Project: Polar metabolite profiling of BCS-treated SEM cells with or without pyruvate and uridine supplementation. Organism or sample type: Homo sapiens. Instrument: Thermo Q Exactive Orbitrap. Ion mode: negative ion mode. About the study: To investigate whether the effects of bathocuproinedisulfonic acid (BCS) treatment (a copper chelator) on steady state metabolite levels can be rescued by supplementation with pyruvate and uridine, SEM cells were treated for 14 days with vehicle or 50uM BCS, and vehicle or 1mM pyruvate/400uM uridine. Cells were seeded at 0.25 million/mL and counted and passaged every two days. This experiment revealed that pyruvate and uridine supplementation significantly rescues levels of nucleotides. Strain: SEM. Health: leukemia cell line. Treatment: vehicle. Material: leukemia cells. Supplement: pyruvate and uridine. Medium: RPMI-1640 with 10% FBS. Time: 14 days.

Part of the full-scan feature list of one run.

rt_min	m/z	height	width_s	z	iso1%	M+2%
1.85	275.979	1.7e6	8	-	-	-
1.87	364.987	5.2e6	10	1	19	12
1.87	374.245	4.6e6	9	1	23	4
1.87	408.980	2.7e6	8	1	22	-
1.87	820.575	2.6e6	16	-	-	-
1.87	169.992	2.4e6	13	-	-	-
1.89	293.176	5.2e6	8	1	21	-
1.89	274.002	2.0e6	6	-	-	-
1.90	309.171	1.7e6	8	1	16	-
1.94	547.962	1.1e7	9	1	24	41
1.97	171.139	3.0e6	10	1	10	-
2.02	157.123	1.1e7	7	1	10	-
2.04	91.022	2.5e6	33	-	-	-
2.06	333.092	5.9e6	6	1	17	4
2.06	289.102	1.8e6	6	1	16	-
2.07	192.049	8.4e6	9	1	9	4
2.07	165.041	2.0e6	10	1	5	12
2.09	143.108	5.2e6	10	1	8	-
2.19	242.176	3.2e7	6	1	14	1
2.21	457.053	2.1e6	7	1	24	8
2.22	129.092	5.9e6	7	1	8	-
2.22	94.980	2.1e6	71	-	-	-
2.22	153.023	1.9e6	6	-	-	-
2.29	228.160	3.8e6	6	1	11	-
2.31	560.993	1.1e7	4	1	27	12
2.31	277.029	9.1e6	6	1	13	5
2.31	503.981	9.0e6	9	1	23	9
2.32	155.986	3.2e7	6	1	7	33
2.32	236.002	2.6e7	6	1	9	4
2.32	192.012	1.9e7	6	1	8	3
2.32	129.056	9.3e6	6	1	6	-
2.32	115.076	8.8e6	6	1	6	-
2.32	279.992	7.9e6	6	1	13	4
2.32	125.988	7.1e6	6	1	5	31
2.32	206.004	5.3e6	6	1	11	5
2.32	199.976	5.2e6	6	1	8	35
2.32	161.036	3.8e6	7	1	8	-
2.32	177.031	2.9e6	7	1	8	-
2.32	141.983	2.5e6	7	1	6	32
2.32	176.035	2.4e6	6	1	9	10
2.32	152.989	2.0e6	7	1	7	-
2.34	518.050	1.7e6	3	1	20	6
2.34	515.981	1.7e6	4	1	24	10
2.34	135.056	2.6e7	6	1	6	-
2.34	165.067	1.8e6	6	1	7	-
2.34	237.051	1.6e6	3	1	11	-
2.34	121.041	1.6e6	6	-	-	-
2.37	91.022	2.4e6	6	-	-	-
2.44	94.980	2.0e6	6	-	-	-
2.52	120.999	7.4e6	21	-	-	-
2.54	94.980	2.0e6	6	-	-	-
2.54	182.987	2.0e6	15	-	-	-
2.56	381.981	7.0e6	14	1	14	9
2.69	91.022	2.7e6	32	-	-	-
2.77	170.001	8.6e6	15	1	8	35
2.79	120.999	1.0e7	17	-	-	-
2.95	446.971	1.7e7	49	1	18	-
2.97	148.994	4.9e7	87	1	8	5
2.97	120.999	1.0e7	18	1	5	-
2.97	366.970	3.9e6	17	-	-	-
2.97	147.020	2.8e6	60	-	-	-
2.97	161.989	1.7e6	81	1	9	5
3.00	178.992	8.5e7	81	1	7	4
3.00	222.982	2.2e7	62	1	8	4
3.00	193.008	1.2e7	125	1	9	-
3.00	164.989	6.1e6	88	1	9	-
3.00	138.020	2.6e6	56	-	-	-
3.07	121.029	1.9e6	26	1	9	-
3.07	397.947	1.9e6	22	-	-	-
3.20	120.999	8.9e6	7	-	-	-
3.25	378.988	3.2e6	24	-	-	-
3.30	319.969	1.3e7	13	1	14	10
3.30	170.009	4.8e6	15	-	-	-
3.30	167.994	2.9e6	13	1	7	-
3.30	124.991	2.5e6	7	-	-	-
3.30	138.020	2.3e6	12	-	-	-
3.30	275.979	1.7e6	12	-	-	-
3.32	410.960	5.4e7	15	1	16	7
3.32	381.970	1.5e7	25	1	15	9
3.32	120.999	8.8e6	21	-	-	-
3.32	396.998	4.0e6	36	1	16	5
3.32	290.979	2.1e6	22	-	-	-
3.37	110.991	3.6e6	10	-	-	-
3.42	91.022	2.2e6	43	-	-	-
3.42	107.991	1.7e6	9	1	8	-
3.47	365.975	2.1e7	31	-	-	-
3.47	147.020	2.5e6	28	-	-	-
3.47	94.980	2.3e6	67	-	-	-
3.49	150.986	1.7e6	35	-	-	-
3.52	124.994	2.8e6	13	1	6	-
3.54	138.986	7.1e6	7	-	-	-
3.54	152.971	1.7e6	35	-	-	-
3.57	122.991	9.4e6	16	1	6	-
3.57	126.968	9.4e6	16	-	-	-
3.57	129.019	8.1e6	13	-	-	-
3.59	169.992	1.5e7	70	-	-	-
3.59	170.958	1.9e6	41	-	-	-
3.61	426.937	1.8e8	44	1	17	12
3.64	458.909	2.8e7	35	1	18	20
3.64	292.964	9.1e6	49	-	-	-
3.64	338.958	4.8e6	40	1	15	15
3.64	274.984	4.7e6	31	-	-	-
3.64	490.883	4.6e6	3	1	17	24
3.64	366.979	3.1e6	29	-	-	-
3.64	367.971	1.7e6	31	1	20	-
3.64	291.957	1.8e6	47	-	-	-
3.67	382.947	2.3e6	51	-	-	-
3.69	142.963	3.1e6	69	-	-	-
3.71	228.951	1.1e7	46	-	-	-
3.71	186.957	6.8e6	62	1	7	-
3.71	123.009	2.0e6	65	-	-	-
3.74	110.991	1.1e7	15	-	-	-
3.74	156.959	2.4e6	56	-	-	-
3.79	184.961	7.1e7	63	1	7	-
3.79	126.968	1.0e7	48	1	7	-
3.84	110.991	1.5e7	6	-	-	-
3.86	394.999	2.5e6	9	-	-	-
3.86	257.999	2.2e6	6	-	-	-
3.89	154.963	2.5e7	67	1	7	3
3.89	289.953	2.2e6	41	-	-	-
3.89	149.997	1.9e6	19	-	-	-
3.90	395.179	1.6e6	6	-	-	-
3.91	153.992	8.4e6	22	-	-	-
3.93	110.991	1.8e7	6	-	-	-
3.96	139.989	9.4e6	15	-	-	-
3.98	257.959	3.0e6	11	-	-	-
4.00	395.008	4.1e6	19	-	-	-
4.00	258.010	3.2e6	9	-	-	-
4.01	140.982	8.2e6	16	-	-	-
4.01	394.999	2.5e6	6	-	-	-
4.03	110.991	2.1e7	7	-	-	-
4.03	257.873	3.4e6	15	-	-	-
4.03	259.970	1.7e6	6	-	-	-
4.06	822.913	4.7e6	56	1	42	-
4.08	394.762	2.4e6	7	-	-	-
4.13	138.991	1.7e6	18	-	-	-
4.15	140.982	8.6e6	7	-	-	-
4.15	106.996	2.3e6	16	-	-	-
4.18	257.963	4.4e6	19	-	-	-
4.20	395.168	2.6e6	5	-	-	-
4.20	124.994	7.7e6	132	-	-	-
4.20	197.481	1.9e6	7	-	-	-
4.23	229.959	4.8e6	119	-	-	-
4.23	394.999	3.8e6	15	-	-	-
4.23	87.996	2.2e6	6	-	-	-
4.25	232.985	2.3e6	3	-	-	-
4.25	141.985	1.7e6	10	-	-	-
4.27	258.010	4.6e6	15	-	-	-
4.27	394.896	2.3e6	4	-	-	-
4.35	151.981	5.2e6	37	-	-	-
4.37	394.754	3.3e6	6	-	-	-
4.39	382.965	7.7e6	8	1	12	-
4.45	152.989	1.7e8	120	-	-	-
4.45	257.869	4.8e6	25	-	-	-
4.45	87.996	2.6e6	7	-	-	-
4.47	122.991	3.8e7	119	-	-	-
4.47	135.986	5.1e6	82	-	-	-
4.47	395.173	3.5e6	6	-	-	-
4.47	206.990	1.8e6	15	-	-	-
4.49	258.009	5.5e6	10	-	-	-
4.50	232.986	2.4e6	6	-	-	-
4.50	262.983	1.9e6	6	-	-	-
4.51	394.762	3.1e6	5	-	-	-
4.51	258.018	2.0e6	9	-	-	-
4.52	123.986	2.2e6	63	-	-	-
4.52	174.002	1.8e6	41	-	-	-
4.52	200.013	1.7e6	25	-	-	-
4.54	394.881	1.7e6	6	-	-	-
4.54	394.752	3.5e6	5	-	-	-
4.54	87.996	3.0e6	7	-	-	-
4.54	106.996	2.8e6	16	-	-	-
4.57	352.981	2.0e6	15	-	-	-
4.59	257.945	2.5e6	32	-	-	-
4.59	205.986	1.2e7	108	-	-	-
4.59	168.984	8.0e6	119	-	-	-
4.59	107.991	5.9e6	105	-	-	-
4.59	201.992	3.3e6	98	-	-	-
4.59	94.996	2.7e6	45	-	-	-
4.59	111.994	2.1e6	69	-	-	-
4.59	153.988	2.0e6	25	-	-	-
4.62	140.982	1.4e7	29	-	-	-
4.62	395.168	4.0e6	12	-	-	-
4.62	189.991	2.2e6	37	-	-	-
4.62	184.022	1.8e6	20	-	-	-
4.64	106.996	3.2e6	12	-	-	-
4.64	175.486	2.2e6	6	-	-	-
4.66	258.097	2.7e6	6	-	-	-
4.67	110.991	2.8e7	13	-	-	-
4.67	352.970	8.0e6	105	-	-	-
4.67	138.002	2.0e6	45	-	-	-
4.69	169.992	1.3e8	110	-	-	-
4.69	257.868	4.2e6	19	1	16	-
4.69	201.001	3.4e6	22	-	-	-
4.69	259.970	3.0e6	23	-	-	-
4.69	134.007	2.6e6	39	-	-	-
4.69	140.990	1.8e6	12	-	-	-
4.69	112.987	1.7e6	20	-	-	-
4.71	307.022	1.7e6	9	-	-	-
4.76	305.970	4.0e6	42	-	-	-
4.78	395.019	8.7e6	18	-	-	-
4.79	139.989	1.9e7	78	-	-	-
4.79	152.984	1.9e6	6	-	-	-
4.81	151.981	6.0e6	34	-	-	-
4.81	171.015	4.1e6	80	-	-	-
4.81	106.996	2.8e6	7	-	-	-
4.81	352.981	1.8e6	37	-	-	-
4.83	395.008	9.0e6	83	-	-	-
4.84	226.008	3.4e6	41	-	-	-
4.84	212.017	1.9e6	31	-	-	-
4.84	184.022	1.7e6	6	-	-	-
4.86	260.987	2.1e7	110	-	-	-
4.86	197.480	2.1e6	10	-	-	-
4.89	259.977	1.8e8	108	-	-	-
4.89	203.995	5.8e6	101	-	-	-
4.89	123.999	4.4e6	64	-	-	-
4.89	261.995	4.0e6	86	-	-	-
4.91	87.885	1.3e7	42	-	-	-
4.91	235.977	1.6e6	25	-	-	-
4.93	394.750	3.3e6	6	-	-	-
4.93	257.967	1.5e7	108	-	-	-
4.93	257.963	5.9e6	82	-	-	-
4.93	228.978	3.9e6	48	-	-	-
4.93	162.002	3.1e6	98	-	-	-
4.93	106.996	2.8e6	6	-	-	-
4.93	202.987	1.8e6	18	-	-	-
4.95	258.010	5.8e6	41	-	-	-
4.96	394.944	1.8e7	23	-	-	-
4.96	140.982	1.4e7	41	-	-	-
4.96	321.984	4.5e6	61	-	-	-
4.96	87.996	4.1e6	12	-	-	-
4.96	256.973	3.9e6	26	-	-	-
4.96	123.994	3.4e6	114	-	-	-
4.96	153.988	2.3e6	10	-	-	-
4.96	234.985	2.2e6	7	-	-	-
4.96	124.987	2.2e6	23	-	-	-
4.98	396.021	1.8e6	64	-	-	-
4.98	257.981	2.1e9	108	1	14	-
4.98	229.986	2.0e8	107	-	-	-
4.98	261.980	1.9e7	102	-	-	-
4.98	227.005	1.4e7	99	-	-	-
4.98	153.992	1.3e7	73	-	-	-
4.98	242.982	1.3e7	101	-	-	-
4.98	275.972	4.4e6	105	-	-	-
4.98	205.974	2.0e6	12	-	-	-
4.98	206.990	1.6e6	9	-	-	-
5.01	232.973	1.7e7	107	-	-	-
5.01	201.001	2.8e6	54	-	-	-
5.03	257.959	6.6e6	41	-	-	-
5.03	258.099	1.7e6	10	-	-	-
5.03	87.885	1.5e7	10	-	-	-
5.03	309.984	4.4e6	85	-	-	-
5.03	139.023	2.1e6	31	-	-	-
5.03	138.968	1.9e6	59	-	-	-
5.03	243.985	1.7e6	15	-	-	-
5.05	395.049	2.1e6	6	-	-	-
5.06	303.974	3.4e7	107	-	-	-
5.06	217.986	6.4e6	102	-	-	-
5.06	200.013	1.6e6	44	-	-	-
5.08	257.944	2.6e6	10	-	-	-
5.08	395.924	1.9e6	40	-	-	-
5.08	110.991	2.7e7	16	-	-	-
5.08	231.990	1.9e7	105	-	-	-
5.08	174.984	8.9e6	102	-	-	-
5.08	394.999	5.0e6	6	-	-	-
5.08	301.011	3.9e6	9	-	-	-
5.08	198.002	2.8e6	64	-	-	-
5.08	207.982	1.8e6	12	-	-	-
5.08	88.107	1.8e6	26	-	-	-
5.10	351.978	1.3e7	104	-	-	-
5.10	172.023	7.4e6	101	-	-	-
5.10	204.979	5.2e6	88	-	-	-
5.10	259.970	3.1e6	22	-	-	-
5.10	106.996	2.8e6	10	-	-	-
5.10	134.007	2.4e6	18	-	-	-
5.15	216.978	4.9e6	101	-	-	-
5.15	258.088	4.9e6	4	-	-	-
5.15	135.986	4.4e6	37	-	-	-
5.15	395.167	4.2e6	4	-	-	-
5.15	232.985	2.3e6	29	-	-	-
5.15	138.002	1.8e6	28	-	-	-
5.15	212.017	1.6e6	10	-	-	-
5.17	395.188	2.3e6	19	-	-	-
5.18	260.980	2.4e7	87	-	-	-
5.18	226.008	4.7e6	22	-	-	-
5.18	175.010	2.9e6	97	-	-	-
5.23	173.006	1.8e6	10	-	-	-
5.25	394.749	3.2e6	9	-	-	-
5.25	350.975	8.2e7	108	-	-	-
5.25	308.990	5.2e6	94	-	-	-
5.25	395.174	5.1e6	5	-	-	-
5.25	278.983	2.0e6	7	-	-	-
5.27	395.035	3.9e6	13	-	-	-
5.27	395.050	2.5e6	9	-	-	-
5.28	153.992	9.8e6	6	-	-	-
5.28	201.021	3.1e6	32	-	-	-
5.28	154.996	2.1e6	23	-	-	-
5.28	169.994	2.0e6	6	-	-	-
5.29	307.022	1.8e6	31	-	-	-
5.30	394.992	1.4e7	60	-	-	-
5.30	304.977	5.7e6	91	-	-	-
5.30	244.973	5.7e6	93	-	-	-
5.30	230.981	5.1e6	22	-	-	-
5.30	214.987	2.7e6	29	-	-	-
5.30	129.019	2.0e6	10	-	-	-
5.32	258.087	3.6e6	11	-	-	-
5.32	229.016	1.7e6	12	-	-	-
5.35	260.992	2.9e7	93	-	-	-
5.35	230.990	2.4e7	101	-	-	-
5.35	151.981	6.8e6	45	-	-	-
5.35	262.987	4.5e6	25	-	-	-
5.35	232.993	2.1e6	6	-	-	-
5.37	273.976	4.0e7	106	1	16	-
5.37	394.944	2.2e7	12	-	-	-
5.37	257.970	1.6e7	91	-	-	-
5.37	394.912	1.1e7	32	-	-	-
5.37	257.959	7.2e6	9	-	-	-
5.37	394.896	4.2e6	25	-	-	-
5.37	196.979	1.6e7	111	-	-	-
5.37	123.999	4.0e6	37	-	-	-
5.37	88.106	2.1e6	18	-	-	-
5.37	154.995	1.8e6	16	-	-	-
5.37	202.987	1.7e6	28	-	-	-
5.40	170.995	9.1e6	101	-	-	-
5.40	106.996	3.5e6	10	-	-	-
5.40	795.940	3.3e6	42	-	-	-
5.40	259.970	3.0e6	12	-	-	-
5.40	134.007	2.1e6	25	-	-	-
5.40	206.990	2.0e6	12	-	-	-
5.42	306.949	1.8e6	98	-	-	-
5.42	139.989	1.9e7	12	-	-	-
5.42	245.981	8.3e6	95	-	-	-
5.42	394.930	6.7e6	92	-	-	-
5.42	177.979	2.6e6	48	-	-	-
5.44	258.099	1.6e6	5	-	-	-
5.45	275.979	4.4e7	108	-	-	-
5.45	138.020	2.6e7	101	-	-	-
5.45	231.982	1.9e7	97	-	-	-
5.45	199.010	1.4e7	105	-	-	-
5.45	306.967	3.4e6	10	-	-	-
5.45	88.107	2.1e6	10	-	-	-
5.47	258.089	5.4e6	8	-	-	-
5.47	98.743	5.2e6	98	-	-	-
5.47	87.883	5.1e6	16	-	-	-
5.47	185.969	4.6e6	116	-	-	-
5.47	225.997	2.4e6	10	-	-	-
5.49	138.986	2.9e8	110	1	7	-
5.49	153.997	1.9e8	102	-	-	-
5.49	197.987	1.4e8	108	1	8	5
5.49	110.991	2.9e7	34	-	-	-
5.49	257.995	1.6e7	102	1	15	-
5.49	233.981	1.5e7	97	-	-	-
5.49	257.992	1.3e7	107	1	19	-
5.49	171.987	6.7e6	102	-	-	-
5.49	277.995	4.7e6	67	-	-	-
5.49	398.967	4.6e6	51	-	-	-
5.49	228.997	1.7e6	58	-	-	-
5.52	306.985	3.9e8	102	1	12	8
5.52	259.984	2.2e8	108	-	-	-
5.52	396.960	2.0e8	99	-	-	-
5.52	200.017	1.7e7	111	-	-	-
5.52	276.987	1.6e7	81	-	-	-
5.52	213.992	1.0e7	107	-	-	-
5.52	154.985	9.5e6	119	-	-	-
5.52	398.958	5.5e6	79	-	-	-
5.52	215.994	4.9e6	101	-	-	-
5.52	258.094	4.7e6	10	-	-	-
5.52	107.991	4.3e6	18	-	-	-
5.52	394.762	4.3e6	6	-	-	-
5.52	174.002	2.8e6	39	-	-	-
5.52	212.984	2.1e6	42	-	-	-
5.52	108.003	1.7e6	22	-	-	-
5.52	169.995	1.7e6	7	-	-	-
5.54	395.924	2.2e6	31	-	-	-
5.54	153.992	1.0e7	18	1	16	-
5.54	257.999	6.0e6	34	-	-	-
5.54	106.996	3.3e6	6	-	-	-
5.54	197.977	2.4e6	6	-	-	-
5.54	167.988	1.9e6	7	-	-	-
5.56	307.022	1.9e6	7	-	-	-
5.57	394.938	1.8e7	101	-	-	-
5.57	277.975	4.7e6	96	-	-	-
5.57	198.002	2.5e6	26	-	-	-
5.57	139.023	2.2e6	15	-	-	-
5.57	205.974	1.7e6	29	-	-	-
5.59	395.019	1.0e7	33	1	19	-
5.59	394.881	2.4e6	15	-	-	-
5.59	258.017	2.1e6	23	-	-	-
5.59	790.941	4.5e8	70	1	34	21
5.59	87.885	2.2e7	6	-	-	-
5.59	87.996	6.8e6	41	-	-	-
5.59	258.003	3.5e6	22	-	-	-
5.59	88.106	2.5e6	10	-	-	-
5.61	395.914	2.2e6	89	-	-	-
5.62	394.965	2.4e9	99	1	17	-
5.62	397.963	3.3e7	98	-	-	-
5.62	394.751	4.7e6	6	-	-	-
5.62	184.022	1.6e6	6	-	-	-
5.64	139.989	1.7e7	10	-	-	-
5.64	155.000	1.3e7	98	-	-	-
5.64	155.992	8.7e6	104	-	-	-
